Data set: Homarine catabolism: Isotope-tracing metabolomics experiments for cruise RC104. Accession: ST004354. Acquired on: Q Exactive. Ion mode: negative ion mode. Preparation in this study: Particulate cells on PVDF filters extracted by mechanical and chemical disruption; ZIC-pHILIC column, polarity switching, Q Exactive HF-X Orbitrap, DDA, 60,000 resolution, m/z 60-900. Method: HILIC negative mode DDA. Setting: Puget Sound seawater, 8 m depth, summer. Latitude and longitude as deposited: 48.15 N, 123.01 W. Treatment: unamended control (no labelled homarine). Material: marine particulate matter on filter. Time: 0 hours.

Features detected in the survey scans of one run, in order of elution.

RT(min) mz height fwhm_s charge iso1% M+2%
17.83 76.003 1.9e4 24 - - -
17.83 84.027 1.9e4 22 - - -
17.83 129.029 1.7e4 9 - - -
17.83 84.044 1.6e4 29 - - -
17.83 79.029 1.6e4 8 - - -
17.83 93.044 1.6e4 7 - - -
17.83 274.944 1.3e4 41 - - -
17.83 184.006 1.2e4 55 - - -
17.86 166.061 3.2e4 30 - - -
17.86 121.028 2.5e4 20 - - -
17.86 178.061 2.2e4 12 - - -
17.86 180.077 1.7e4 21 - - -
17.86 129.054 1.6e4 137 - - -
17.86 116.019 1.5e4 102 - - -
17.88 188.954 5.9e4 366 - - -
17.88 207.952 3.4e4 51 - - -
17.88 157.011 1.6e4 6 - - -
17.90 118.008 2.7e4 46 - - -
17.90 256.890 1.6e4 24 - - -
17.90 206.162 1.2e4 19 - - -
17.94 274.922 2.0e4 39 - - -
17.94 158.955 1.8e4 55 - - -
17.94 199.937 1.5e4 29 - - -
17.94 244.925 1.3e4 16 - - -
17.94 61.002 1.3e4 8 - - -
18.01 61.115 6.6e4 24 - - -
18.01 151.050 3.1e4 8 - - -
18.01 190.061 1.4e4 25 - - -
18.01 125.899 1.2e4 38 - - -
18.03 61.017 8.3e4 9 - - -
18.03 211.279 4.0e4 17 - - -
18.03 212.236 2.5e4 29 - - -
18.03 262.901 1.8e4 34 - - -
18.03 212.123 1.4e4 22 - - -
18.05 208.949 3.9e4 111 - - -
18.10 61.001 8.7e4 11 - - -
18.10 272.924 5.0e4 397 - - -
18.10 261.913 1.9e4 20 - - -
18.10 271.900 1.5e4 8 - - -
18.10 295.887 1.3e4 13 - - -
18.12 237.124 1.3e4 83 - - -
18.14 105.935 2.1e4 43 - - -
18.14 316.901 1.8e4 29 - - -
18.14 212.110 1.2e4 16 - - -
18.16 177.077 4.5e4 28 - - -
18.16 200.093 2.0e4 26 - - -
18.16 204.088 1.4e4 27 - - -
18.16 172.051 1.2e4 35 - - -
18.21 61.998 2.7e4 28 - - -
18.21 211.786 1.2e4 10 - - -
18.23 211.279 3.4e4 12 - - -
18.23 263.911 1.8e4 17 - - -
18.23 338.896 1.6e4 14 - - -
18.23 149.035 1.6e4 11 - - -
18.23 85.039 1.3e4 17 - - -
18.25 129.029 1.3e4 31 - - -
18.27 230.967 3.2e4 307 - - -
18.27 227.057 1.7e4 14 - - -
18.27 203.057 1.2e4 14 - - -
18.29 135.981 2.5e4 75 - - -
18.29 99.055 1.5e4 16 - - -
18.32 275.409 1.3e4 13 - - -
18.34 157.011 1.6e4 20 - - -
18.36 214.933 3.5e4 71 - - -
18.36 172.969 1.3e4 37 - - -
18.36 160.953 1.2e4 38 - - -
18.38 76.003 2.2e4 25 - - -
18.38 116.034 2.2e4 24 - - -
18.38 156.056 2.1e4 14 - - -
18.38 107.037 1.9e4 10 - - -
18.38 61.025 1.7e4 9 - - -
18.38 206.162 1.5e4 24 - - -
18.38 97.003 1.5e4 25 - - -
18.38 139.061 1.2e4 10 - - -
18.40 61.016 3.7e4 10 - - -
18.40 261.913 2.0e4 41 - - -
18.40 61.002 2.0e4 28 - - -
18.40 314.881 1.8e4 22 - - -
18.40 289.958 1.4e4 14 - - -
18.40 263.911 1.2e4 16 - - -
18.42 121.028 3.0e4 19 - - -
18.45 184.007 1.7e4 28 - - -
18.45 254.912 1.6e4 14 - - -
18.45 284.267 1.3e4 33 - - -
18.45 153.029 1.2e4 9 - - -
18.45 249.912 1.2e4 16 - - -
18.47 211.279 3.6e4 22 - - -
18.47 88.003 1.2e4 34 - - -
18.49 165.018 1.6e4 58 - - -
18.49 172.051 1.2e4 25 - - -
18.51 217.072 1.4e4 13 - - -
18.53 145.097 1.7e4 31 - - -
18.53 177.041 1.7e4 18 - - -
18.53 123.030 1.6e4 34 - - -
18.56 212.018 3.0e4 43 - - -
18.56 200.057 1.8e4 33 - - -
18.58 228.933 1.8e4 17 - - -
18.58 99.055 1.4e4 16 - - -
18.58 232.964 1.4e4 51 - - -
18.60 61.115 7.4e4 13 - - -
18.60 96.044 1.2e4 19 - - -
18.62 61.017 4.7e4 23 - - -
18.62 61.017 3.9e4 16 - - -
18.62 211.912 2.6e4 16 - - -
18.62 174.077 1.8e4 30 - - -
18.62 270.065 1.5e4 36 - - -
18.64 203.093 2.0e4 21 - - -
18.64 158.035 1.6e4 20 - - -
18.64 147.055 1.3e4 22 - - -
18.64 162.030 1.3e4 21 - - -
18.64 85.003 1.2e4 11 - - -
18.67 94.040 1.8e4 24 - - -
18.67 274.944 1.4e4 16 - - -
18.67 243.100 1.2e4 9 - - -
18.69 254.913 1.4e4 8 - - -
18.71 116.019 1.4e4 13 - - -
18.73 121.028 3.0e4 12 - - -
18.73 172.969 1.5e4 26 - - -
18.73 293.176 1.3e4 70 - - -
18.73 267.421 1.2e4 6 - - -
18.75 98.955 1.6e4 9 - - -
18.75 290.955 1.3e4 21 - - -
18.77 61.998 2.5e4 30 - - -
18.77 212.025 1.5e4 46 - - -
18.77 199.938 1.4e4 38 - - -
18.77 307.894 1.3e4 6 - - -
18.77 340.916 1.3e4 30 - - -
18.80 158.071 1.6e4 24 - - -
18.80 93.000 1.2e4 17 - - -
18.80 61.027 1.2e4 12 - - -
18.82 171.138 1.8e4 42 - - -
18.82 275.907 1.6e4 21 - - -
18.82 250.922 1.5e4 11 - - -
18.82 168.960 1.3e4 50 - - -
18.82 182.056 1.2e4 12 - - -
18.84 356.894 2.4e4 12 - - -
18.84 254.912 1.5e4 19 - - -
18.84 211.066 1.2e4 20 - - -
18.86 273.925 1.7e4 88 - - -
18.86 262.912 1.7e4 30 - - -
18.86 228.933 1.4e4 9 - - -
18.88 304.886 1.7e4 8 - - -
18.88 92.966 1.5e4 38 - - -
18.88 256.890 1.2e4 36 - - -
18.88 126.018 1.2e4 32 - - -
18.91 157.010 1.7e4 9 - - -
18.91 212.123 1.6e4 119 - - -
18.91 206.162 1.3e4 29 - - -
18.91 244.925 1.3e4 27 - - -
18.91 254.424 1.2e4 7 - - -
18.93 208.949 4.0e4 72 - - -
18.93 220.916 1.7e4 17 - - -
18.95 61.036 3.0e4 28 - - -
18.95 137.046 2.9e4 27 - - -
18.95 210.078 2.3e4 21 - - -
18.95 200.093 2.0e4 27 - - -
18.95 225.089 1.7e4 37 - - -
18.95 158.035 1.7e4 58 - - -
18.95 218.068 1.6e4 15 - - -
18.95 316.893 1.4e4 5 - - -
18.95 207.088 1.3e4 16 - - -
18.95 290.955 1.2e4 12 - - -
18.97 224.935 1.9e4 13 - - -
18.97 274.945 1.6e4 8 - - -
18.99 61.115 7.0e4 8 - - -
18.99 211.279 3.7e4 8 - - -
18.99 199.062 1.4e4 31 - - -
18.99 300.924 1.4e4 26 - - -
18.99 266.920 1.4e4 20 - - -
18.99 232.964 1.3e4 28 - - -
19.02 212.133 2.8e4 18 - - -
19.02 253.902 2.2e4 51 - - -
19.02 177.041 2.2e4 31 - - -
19.02 122.071 1.7e4 29 - - -
19.04 118.003 1.8e4 109 - - -
19.04 84.044 1.5e4 30 - - -
19.04 174.965 1.2e4 15 - - -
19.04 203.057 1.2e4 17 - - -
19.04 96.044 1.2e4 27 - - -
19.06 61.001 4.5e4 9 - - -
19.08 143.070 1.4e4 18 - - -
19.08 303.904 1.4e4 20 - - -
19.08 162.030 1.4e4 13 - - -
19.08 196.062 1.2e4 8 - - -
19.11 157.051 9.4e4 21 - - -
19.11 187.062 4.0e4 55 - - -
19.11 164.065 1.8e4 28 - - -
19.11 141.029 1.6e4 28 - - -
19.11 147.055 1.6e4 12 - - -
19.11 97.003 1.5e4 41 - - -
19.11 169.051 1.2e4 47 - - -
19.11 240.946 1.2e4 43 - - -
19.13 114.018 4.7e4 74 - - -
19.13 61.998 3.2e4 24 - - -
19.13 149.034 1.8e4 29 - - -
19.13 126.018 1.7e4 23 - - -
19.13 245.425 1.6e4 9 - - -
19.13 257.921 1.6e4 25 - - -
19.13 119.035 1.6e4 18 - - -
19.13 108.044 1.5e4 29 - - -
